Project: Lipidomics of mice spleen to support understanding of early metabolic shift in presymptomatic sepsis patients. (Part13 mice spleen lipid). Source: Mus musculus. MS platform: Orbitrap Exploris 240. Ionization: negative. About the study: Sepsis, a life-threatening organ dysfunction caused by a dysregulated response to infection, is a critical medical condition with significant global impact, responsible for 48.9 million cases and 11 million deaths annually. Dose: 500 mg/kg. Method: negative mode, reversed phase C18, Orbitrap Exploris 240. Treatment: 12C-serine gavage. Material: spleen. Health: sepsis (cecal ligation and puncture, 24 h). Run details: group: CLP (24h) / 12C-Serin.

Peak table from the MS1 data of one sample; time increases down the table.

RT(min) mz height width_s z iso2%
4.31 781.095 5.4e5 3 1 81
4.31 219.845 5.1e5 13 - -
4.31 871.978 2.8e5 3 1 -
4.32 785.089 3.8e5 9 1 47
4.33 715.126 4.1e5 6 1 -
4.33 867.518 3.1e5 4 1 -
4.34 798.128 1.6e6 9 - -
4.34 878.140 5.9e5 3 - -
4.34 579.070 5.3e5 5 1 -
4.35 924.037 2.3e6 7 1 92
4.35 934.066 6.9e5 7 1 75
4.35 879.040 2.9e5 9 - -
4.35 919.165 2.9e5 5 1 -
4.36 731.066 1.3e6 5 1 55
4.36 938.091 6.8e5 7 1 86
4.36 912.012 4.0e5 8 1 -
4.36 965.080 3.0e5 4 1 67
4.38 461.116 1.7e6 6 1 24
4.38 849.111 1.6e6 5 1 61
4.38 819.517 5.7e5 5 1 -
4.38 930.058 4.5e5 8 - -
4.38 975.969 3.1e5 5 1 -
4.39 903.980 1.3e6 7 1 -
4.39 869.008 6.4e5 6 1 78
4.39 974.024 3.8e5 7 1 96
4.39 431.032 3.7e5 5 1 -
4.39 508.122 3.5e5 6 1 -
4.39 963.992 2.7e5 7 1 -
4.40 905.978 1.8e6 8 1 75
4.40 507.121 5.9e5 7 - -
4.40 787.147 4.7e5 7 1 -
4.40 857.130 4.0e5 5 - -
4.40 965.993 3.9e5 8 - -
4.40 941.086 3.4e5 7 1 -
4.41 779.115 7.0e5 7 1 91
4.41 881.037 3.6e5 6 - -
4.41 879.194 3.6e5 6 1 65
4.41 815.140 3.3e5 6 1 66
4.41 932.060 3.0e5 7 - -
4.41 931.060 2.7e5 9 - -
4.42 797.126 2.8e6 9 - -
4.42 799.127 2.3e6 7 1 -
4.42 653.087 1.3e6 6 1 38
4.42 203.087 9.8e5 7 - -
4.42 1248.216 6.2e5 3 1 78
4.42 1487.284 5.6e5 3 1 -
4.42 761.148 5.0e5 8 - -
4.42 581.050 4.8e5 5 1 40
4.42 745.049 4.1e5 4 - -
4.42 1247.216 4.1e5 5 - -
4.42 821.122 3.3e5 5 1 75
4.42 1400.232 3.2e5 3 - -
4.42 201.071 3.1e5 7 - -
4.42 599.060 3.0e5 6 1 -
4.42 848.043 2.9e5 10 - -
4.42 731.177 2.9e5 13 - -
4.42 1397.230 2.7e5 3 1 -
4.43 860.065 2.8e6 10 1 62
4.43 875.142 2.7e6 10 1 62
4.43 717.105 2.3e6 5 1 40
4.43 297.047 1.2e6 5 1 12
4.43 824.146 1.2e6 9 1 74
4.43 888.011 1.1e6 11 1 45
4.43 886.013 9.6e5 12 1 -
4.43 1337.266 6.8e5 3 1 -
4.43 719.148 5.0e5 9 1 85
4.43 762.151 4.7e5 6 1 60
4.43 802.132 4.7e5 9 - -
4.43 299.026 4.6e5 6 - -
4.43 203.074 3.8e5 9 - -
4.43 373.045 3.3e5 6 - -
4.43 1158.168 3.2e5 3 - -
4.43 820.133 2.9e5 8 - -
4.43 873.047 2.9e5 6 - -
4.44 371.066 9.2e5 5 - -
4.44 521.082 8.9e5 5 1 32
4.44 567.088 4.1e5 6 1 -
4.44 837.490 3.0e5 4 1 -
4.44 611.132 2.8e5 6 1 -
4.45 1025.161 1.5e6 4 1 91
4.45 1115.211 1.0e6 4 1 92
4.45 722.050 5.2e5 6 1 59
4.45 769.148 4.9e5 6 1 50
4.45 595.098 4.0e5 3 - -
4.45 1332.173 3.9e5 3 1 -
4.45 596.100 2.7e5 5 - -
4.46 784.050 2.8e6 5 1 42
4.46 593.122 2.1e6 5 1 31
4.46 727.101 1.9e6 6 1 52
4.46 788.076 1.2e6 6 1 66
4.46 683.135 8.7e5 5 1 -
4.46 824.004 8.0e5 7 1 90
4.46 815.973 5.4e5 7 1 47
4.46 798.098 5.2e5 3 - -
4.46 834.034 4.9e5 6 1 -
4.46 739.051 4.4e5 5 1 56
4.46 729.024 3.5e5 5 1 93
4.46 772.026 2.9e5 6 1 -
4.46 718.995 2.7e5 5 - -
4.47 953.122 2.7e6 4 1 88
4.47 755.961 1.7e6 7 1 53
4.47 753.964 1.2e6 6 1 -
4.47 780.044 5.9e5 6 1 47
4.47 813.974 4.6e5 7 1 -
4.47 761.997 3.2e5 7 - -
4.47 720.993 3.1e5 5 1 -
4.48 767.988 2.5e6 7 1 20
4.49 801.142 5.6e5 12 - -
4.51 799.142 1.1e6 12 - -
4.51 695.129 6.9e5 5 1 41
4.51 714.054 4.1e5 4 1 50
4.51 704.025 4.1e5 5 1 93
4.51 346.177 4.1e5 5 1 -
4.52 564.344 1.7e6 5 1 7
4.57 519.103 1.5e6 8 1 31
4.57 789.144 1.3e6 5 1 61
4.58 645.130 3.0e5 7 1 63
4.60 205.840 3.0e5 15 - -
4.61 669.120 1.3e6 8 1 38
4.61 734.018 5.3e5 8 1 100
4.61 221.842 4.0e5 13 - -
4.61 886.029 3.2e5 5 1 -
4.63 725.121 8.8e5 8 1 45
4.63 744.047 8.5e5 8 1 79
4.63 795.146 4.7e5 7 1 92
4.63 754.076 3.2e5 8 - -
4.64 848.058 2.5e6 7 1 92
4.64 829.134 1.8e6 7 1 57
4.64 579.070 1.2e6 12 1 40
4.64 884.035 2.9e5 6 1 -
4.65 858.087 1.8e6 6 1 64
4.65 822.166 3.7e5 7 1 -
4.67 219.845 5.4e5 13 - -
4.67 207.837 3.3e5 16 - -
4.68 869.533 4.4e5 6 1 18
4.69 695.129 3.5e5 3 - -
4.71 905.113 6.2e5 3 1 -
4.72 745.139 7.9e5 3 - -
4.72 897.082 5.9e5 4 - -
4.74 920.030 1.1e6 14 1 69
4.74 672.098 8.6e5 4 - -
4.75 878.159 1.1e6 11 - -
4.76 731.066 2.3e6 6 1 58
4.76 828.196 1.8e6 6 - -
4.76 243.053 1.4e6 5 - -
4.76 837.174 1.3e6 5 1 -
4.76 671.099 1.2e6 7 - -
4.76 507.121 1.2e6 5 - -
4.76 201.071 1.1e6 5 - -
4.76 783.188 9.0e5 7 - -
4.76 821.115 7.8e5 7 1 69
4.76 200.802 7.2e5 5 - -
4.76 201.052 7.2e5 6 - -
4.76 918.033 6.7e5 12 - -
4.76 200.797 6.2e5 5 - -
4.76 923.141 6.0e5 8 - -
4.76 847.086 5.6e5 7 - -
4.77 820.186 2.7e6 7 1 49
4.77 804.099 2.3e6 5 1 -
4.77 203.074 1.7e6 5 - -
4.77 581.140 1.6e6 5 - -
4.77 582.141 1.1e6 5 1 -
4.77 857.115 1.1e6 7 - -
4.77 795.517 6.8e5 8 - -
4.77 907.060 6.7e5 8 - -
4.77 944.065 6.3e5 13 - -
4.77 872.186 5.8e5 7 - -
4.77 201.302 5.0e5 5 - -
4.78 784.188 1.2e6 4 - -
4.78 911.075 1.1e6 5 - -
4.78 847.206 9.0e5 5 1 -
4.78 227.494 7.4e5 5 - -
4.79 886.052 2.7e6 23 1 40
4.79 203.082 1.4e6 5 - -
4.79 910.076 7.2e5 8 - -
4.79 871.184 6.5e5 8 - -
4.80 242.061 1.1e6 6 - -
4.80 839.174 8.6e5 7 - -
4.80 919.033 5.1e5 6 - -
4.81 759.151 7.0e5 4 - -
4.81 670.120 5.7e5 4 - -
4.82 713.147 6.4e5 3 1 -
4.82 915.193 3.4e5 4 - -
4.82 886.116 3.0e5 3 - -
4.82 521.083 2.9e5 3 - -
4.82 761.149 2.6e5 3 - -
4.83 902.114 2.1e6 7 1 63
4.83 889.052 3.8e5 14 - -
4.83 716.127 3.1e5 4 - -
4.84 942.069 5.5e5 8 - -
4.84 941.154 5.3e5 5 1 -
4.84 939.161 4.5e5 5 1 -
4.84 952.095 3.0e5 3 - -
4.86 893.155 1.6e6 5 1 79
4.87 819.517 1.5e6 6 1 16
4.88 695.129 3.5e5 5 1 48
4.92 857.131 1.5e6 7 1 72
4.92 203.087 1.4e6 5 - -
4.92 879.039 4.7e5 7 - -
4.92 203.074 4.6e5 6 - -
